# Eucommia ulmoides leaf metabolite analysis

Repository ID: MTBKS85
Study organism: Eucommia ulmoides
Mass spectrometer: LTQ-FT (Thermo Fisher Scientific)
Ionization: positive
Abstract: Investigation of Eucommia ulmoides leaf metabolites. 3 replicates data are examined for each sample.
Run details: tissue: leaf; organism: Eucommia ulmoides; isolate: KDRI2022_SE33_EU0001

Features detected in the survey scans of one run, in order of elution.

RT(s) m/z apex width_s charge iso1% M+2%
340 380.775 6.4e4 6 - - -
340 716.621 6.2e4 8 - - -
340 884.544 5.9e4 8 - - -
340 342.819 5.6e4 6 - - -
340 1054.466 5.2e4 9 - - -
340 632.659 5.2e4 8 - - -
340 800.584 4.8e4 8 - - -
340 718.619 4.7e4 8 - - -
340 886.543 4.2e4 6 - - -
340 968.506 3.9e4 12 1 24 90
340 802.582 3.7e4 9 - - -
340 596.702 3.5e4 6 - - -
340 510.742 3.5e4 8 - - -
340 548.698 2.9e4 8 - - -
340 762.627 2.0e4 9 - - -
340 714.637 1.9e4 9 - - -
340 713.640 1.8e4 12 - - -
340 884.492 1.4e4 9 - - -
340 802.539 1.2e4 6 - - -
342 678.665 5.4e4 8 - - -
342 680.663 4.3e4 8 - - -
342 1052.467 3.9e4 9 - - -
342 764.625 1.9e4 8 - - -
342 629.677 1.6e4 9 - - -
342 800.540 1.2e4 8 - - -
343 630.676 2.8e4 11 - - -
343 671.656 1.6e4 12 - - -
343 966.517 1.6e4 11 - - -
343 459.773 1.2e4 12 - - -
345 539.579 1.4e4 20 - - -
346 206.883 5.5e4 14 - - -
346 292.839 3.0e4 18 - - -
346 542.724 2.7e4 17 - - -
346 668.674 2.7e4 7 - - -
346 759.706 2.6e4 9 - - -
346 626.707 2.6e4 11 - - -
346 374.814 2.6e4 18 - - -
346 921.558 2.0e4 14 - - -
346 542.742 1.9e4 9 - - -
346 378.805 1.8e4 11 - - -
346 836.598 1.6e4 6 - - -
346 376.803 1.3e4 12 - - -
348 1046.501 7.4e4 7 1 26 -
348 376.807 6.6e4 20 - - -
348 710.621 6.2e4 9 - - -
348 542.712 5.8e4 11 - - -
348 626.666 5.6e4 9 - - -
348 458.756 5.5e4 11 - - -
348 630.690 5.1e4 7 - - -
348 546.728 5.0e4 7 - - -
348 794.575 4.9e4 9 1 11 83
348 794.602 4.8e4 11 1 17 88
348 290.850 4.8e4 14 - - -
348 290.845 4.6e4 18 - - -
348 206.884 4.2e4 20 - - -
348 882.575 4.1e4 7 - - -
348 544.710 3.9e4 9 - - -
348 878.527 3.7e4 7 - - -
348 712.641 3.6e4 12 - - -
348 1132.462 3.5e4 7 - - -
348 667.720 3.5e4 8 - - -
348 966.537 3.5e4 8 - - -
348 208.884 3.3e4 11 - - -
348 632.763 3.3e4 9 - - -
348 628.665 3.3e4 9 - - -
348 583.758 3.2e4 8 - - -
348 669.673 3.2e4 9 - - -
348 1130.463 2.9e4 9 - - -
348 878.560 2.8e4 9 - - -
348 462.767 2.8e4 9 - - -
348 1050.498 2.5e4 7 - - -
348 526.758 2.3e4 11 - - -
348 880.524 2.3e4 11 - - -
348 674.745 2.3e4 8 1 65 -
348 460.754 2.2e4 20 - - -
348 880.558 1.8e4 9 - - -
348 376.797 1.8e4 12 - - -
348 962.479 1.7e4 11 - - -
348 499.797 1.7e4 10 - - -
348 964.475 1.6e4 9 - - -
348 694.681 1.6e4 9 - - -
348 798.597 1.5e4 20 - - -
348 302.985 1.2e4 10 - - -
349 712.619 3.2e4 9 - - -
349 292.842 2.2e4 11 - - -
349 302.982 2.0e4 12 - - -
349 294.844 2.0e4 12 - - -
349 1216.424 1.8e4 8 - - -
349 669.719 1.6e4 6 - - -
349 1048.470 1.2e4 7 - - -
351 751.682 1.6e4 8 - - -
351 610.719 1.3e4 11 - - -
352 381.078 2.1e4 17 - - -
352 304.986 1.8e4 8 - - -
357 279.047 6.6e4 6 - - -
358 279.042 2.4e4 7 - - -
360 381.080 5.4e4 12 1 14 -
360 543.113 2.0e4 7 - - -
360 652.219 1.8e4 12 - - -
360 557.112 1.2e4 8 - - -
